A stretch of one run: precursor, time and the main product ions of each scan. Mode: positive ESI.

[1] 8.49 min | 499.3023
(178.0521; 6)
(187.1523; 11)
(213.0845; 4)
(225.1203; 5)
(229.1038; 4)
(229.1569; 4)
(235.1100; 3)
(236.1268; 7)
(252.1318; 5)
(253.1831; 5)
(264.0830; 5)
(303.1653; 6)
(313.2647; 5)
(335.2220; 18)
(336.2240; 12)
(340.2731; 4)
(345.1516; 4)
(387.2097; 4)
(391.1932; 3)
(391.3563; 3)
(432.0205; 4)
(445.2314; 4)
(453.1902; 4)
(459.2105; 6)
(467.3507; 5)
(469.3153; 4)
(474.3784; 3)
(499.3031; 100)

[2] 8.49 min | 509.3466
(192.9588; 8)
(195.1277; 10)
(201.1645; 7)
(215.1105; 6)
(228.1290; 8)
(233.1151; 10)
(236.1339; 7)
(239.1239; 9)
(244.0613; 4)
(251.1364; 6)
(255.0372; 6)
(256.2557; 5)
(262.1298; 5)
(283.2650; 7)
(327.2493; 4)
(332.2902; 7)
(339.2885; 4)
(403.8038; 7)
(410.2642; 5)
(418.2025; 5)
(450.2702; 7)
(468.4293; 10)
(500.1628; 10)
(507.3318; 23)
(509.3397; 100)

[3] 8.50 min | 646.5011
(184.0766; 3)
(239.1814; 4)
(239.2379; 4)
(270.1528; 3)
(289.2532; 4)
(290.2106; 9)
(313.2641; 4)
(318.1632; 7)
(325.2750; 3)
(334.2747; 3)
(335.2581; 20)
(336.2567; 7)
(337.1063; 4)
(337.2793; 5)
(361.2110; 5)
(372.1896; 3)
(374.3549; 3)
(376.2271; 3)
(377.2314; 7)
(377.2646; 3)
(378.2393; 3)
(384.2663; 4)
(423.3295; 3)
(519.3409; 4)
(533.4207; 3)
(643.5029; 8)
(644.4898; 6)
(646.5023; 100)

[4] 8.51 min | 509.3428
(184.0676; 12)
(189.1272; 11)
(189.1633; 13)
(269.0787; 7)
(272.1546; 13)
(272.9704; 13)
(300.1359; 7)
(338.2761; 15)
(350.2501; 14)
(368.2565; 14)
(393.2781; 11)
(417.2264; 8)
(435.2017; 9)
(437.2814; 13)
(477.2489; 9)
(507.3246; 47)
(509.3438; 100)

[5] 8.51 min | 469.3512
(214.1101; 52)
(236.1707; 50)
(259.1398; 83)
(309.1565; 48)
(311.2988; 76)
(332.1777; 28)
(340.2539; 49)
(370.1730; 87)
(377.2445; 60)
(399.2921; 74)
(432.3576; 100)
(456.3720; 30)
(466.3972; 52)

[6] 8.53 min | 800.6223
(184.0777; 11)
(199.1565; 6)
(205.0900; 5)
(444.2948; 6)
(474.3780; 15)
(475.3761; 6)
(510.3459; 5)
(571.5025; 7)
(628.4735; 13)
(667.4927; 6)
(682.5281; 62)
(683.5278; 13)
(714.5005; 6)
(732.5750; 42)
(733.5757; 24)
(734.4689; 9)
(748.5684; 36)
(749.5739; 10)
(750.5881; 100)
(751.5890; 46)
(752.5922; 28)
(764.5983; 23)
(765.6064; 10)
(769.6108; 6)
(782.6039; 6)
(783.6265; 5)
(798.5961; 13)
(800.6158; 25)

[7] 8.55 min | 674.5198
(293.2088; 7)
(404.2646; 4)
(474.3809; 36)
(475.3821; 8)
(503.3247; 4)
(535.4704; 21)
(536.4833; 8)
(537.4857; 28)
(642.4927; 100)
(643.4939; 41)
(644.4990; 8)
(645.5035; 5)
(672.5048; 5)

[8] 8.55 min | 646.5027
(184.0673; 3)
(209.0810; 2)
(215.0583; 3)
(282.1403; 3)
(289.0801; 3)
(290.2112; 4)
(308.2299; 2)
(339.2870; 5)
(364.3432; 2)
(366.1306; 2)
(382.2564; 3)
(399.2088; 2)
(478.2950; 2)
(503.4075; 2)
(504.3887; 3)
(509.4476; 5)
(518.3586; 3)
(536.4280; 3)
(587.3551; 3)
(617.3903; 2)
(626.4713; 3)
(643.3950; 2)
(643.4324; 3)
(643.4922; 7)
(644.3720; 3)
(644.4075; 3)
(644.4723; 7)
(646.5056; 100)

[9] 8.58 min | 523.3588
(181.1011; 15)
(209.0793; 9)
(211.0827; 8)
(212.1003; 10)
(218.1132; 7)
(219.1228; 11)
(229.1378; 9)
(264.1220; 8)
(268.1252; 9)
(277.2161; 10)
(279.1397; 10)
(310.2794; 12)
(313.2798; 22)
(327.2047; 13)
(351.2551; 12)
(361.2576; 10)
(376.6917; 7)
(397.2651; 10)
(445.2683; 9)
(445.3040; 9)
(453.1968; 12)
(469.2700; 11)
(492.4793; 8)
(520.3094; 12)
(520.4478; 7)
(520.4882; 11)
(521.3156; 9)
(523.3557; 100)

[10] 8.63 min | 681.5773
(221.2377; 22)
(226.2292; 16)
(290.1572; 19)
(309.1244; 15)
(337.2605; 18)
(349.2798; 17)
(350.2737; 17)
(365.3130; 18)
(368.2814; 25)
(369.2267; 16)
(379.3432; 24)
(383.3220; 25)
(384.3310; 16)
(385.3064; 79)
(386.2857; 18)
(397.3414; 20)
(403.3137; 45)
(411.3532; 18)
(445.3119; 15)
(474.3711; 24)
(491.3683; 19)
(523.4691; 16)
(537.4916; 100)
(538.4913; 79)
(566.4140; 15)
(664.5500; 16)
(679.4769; 30)
(681.5823; 55)

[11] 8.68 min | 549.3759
(184.0744; 11)
(211.0951; 39)
(212.0918; 7)
(213.0943; 8)
(245.1411; 10)
(258.1460; 19)
(267.1279; 16)
(276.1663; 27)
(277.1731; 8)
(277.2167; 7)
(296.2914; 7)
(304.1501; 10)
(322.1728; 23)
(323.1640; 9)
(333.2233; 12)
(339.1050; 12)
(339.2906; 27)
(364.2510; 9)
(378.2202; 11)
(388.2892; 11)
(438.2496; 10)
(513.3809; 11)
(515.3205; 11)
(543.2134; 9)
(546.3775; 15)
(547.3444; 12)
(547.5530; 9)
(549.3725; 100)

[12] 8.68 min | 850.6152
(184.0722; 100)
(185.0758; 9)
(229.1448; 4)
(678.4642; 8)
(734.4700; 5)
(761.5520; 6)
(800.5815; 8)
(808.0034; 55)
(809.0041; 13)
(820.6058; 5)
(848.5977; 8)
(850.6111; 20)

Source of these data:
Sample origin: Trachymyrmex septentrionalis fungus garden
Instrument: maXis
Extract: dichloromethane/methanol
Material: fungus garden
Method: C18 reversed phase, ESI, maXis Q-TOF
Study: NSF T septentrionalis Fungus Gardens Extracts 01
